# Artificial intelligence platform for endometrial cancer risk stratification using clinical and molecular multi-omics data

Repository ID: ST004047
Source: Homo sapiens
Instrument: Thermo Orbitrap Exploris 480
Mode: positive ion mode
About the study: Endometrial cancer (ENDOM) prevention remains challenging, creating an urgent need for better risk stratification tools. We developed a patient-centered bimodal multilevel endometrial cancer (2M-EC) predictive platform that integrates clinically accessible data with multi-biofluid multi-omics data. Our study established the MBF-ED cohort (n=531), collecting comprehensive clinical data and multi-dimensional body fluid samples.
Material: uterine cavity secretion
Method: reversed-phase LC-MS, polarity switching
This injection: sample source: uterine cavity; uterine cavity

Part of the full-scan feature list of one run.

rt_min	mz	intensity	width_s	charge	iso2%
7.22	851.397	1.4e6	3	1	-
7.22	107.086	1.1e6	3	-	-
7.22	534.224	8.5e5	4	-	-
7.22	417.282	5.9e5	3	-	-
7.22	389.309	5.1e5	5	-	-
7.24	72.081	3.8e6	5	-	-
7.24	394.295	3.5e6	4	1	-
7.24	512.242	2.5e6	4	1	-
7.24	365.277	1.9e6	4	1	-
7.24	332.331	1.7e6	5	1	-
7.24	279.123	1.6e6	4	1	-
7.24	250.147	9.9e5	3	-	-
7.24	238.120	8.1e5	4	-	-
7.24	1125.441	7.8e5	9	-	-
7.24	601.392	7.4e5	5	1	-
7.24	302.269	7.4e5	6	-	-
7.24	259.094	6.7e5	5	-	-
7.24	298.137	6.3e5	5	-	-
7.24	411.180	5.5e5	5	-	-
7.25	453.188	1.0e7	4	1	4
7.25	431.206	2.0e6	4	1	-
7.25	594.160	1.4e6	3	-	-
7.25	469.162	1.1e6	5	-	-
7.25	577.134	6.1e5	3	-	-
7.25	448.233	5.3e5	3	-	-
7.26	596.437	1.6e6	5	1	-
7.26	541.421	6.7e5	3	-	-
7.26	385.201	6.2e5	3	-	-
7.26	443.253	6.0e5	3	-	-
7.26	373.256	5.8e5	3	-	-
7.28	414.300	7.3e6	4	1	5
7.28	472.303	3.5e6	5	1	-
7.28	494.285	1.7e6	5	1	-
7.28	432.311	1.6e6	5	1	-
7.28	159.117	1.2e6	4	-	-
7.28	301.141	9.1e5	4	-	-
7.28	447.310	7.3e5	5	-	-
7.28	307.248	6.4e5	3	-	-
7.29	370.295	8.8e6	4	1	-
7.29	552.410	1.1e6	6	-	-
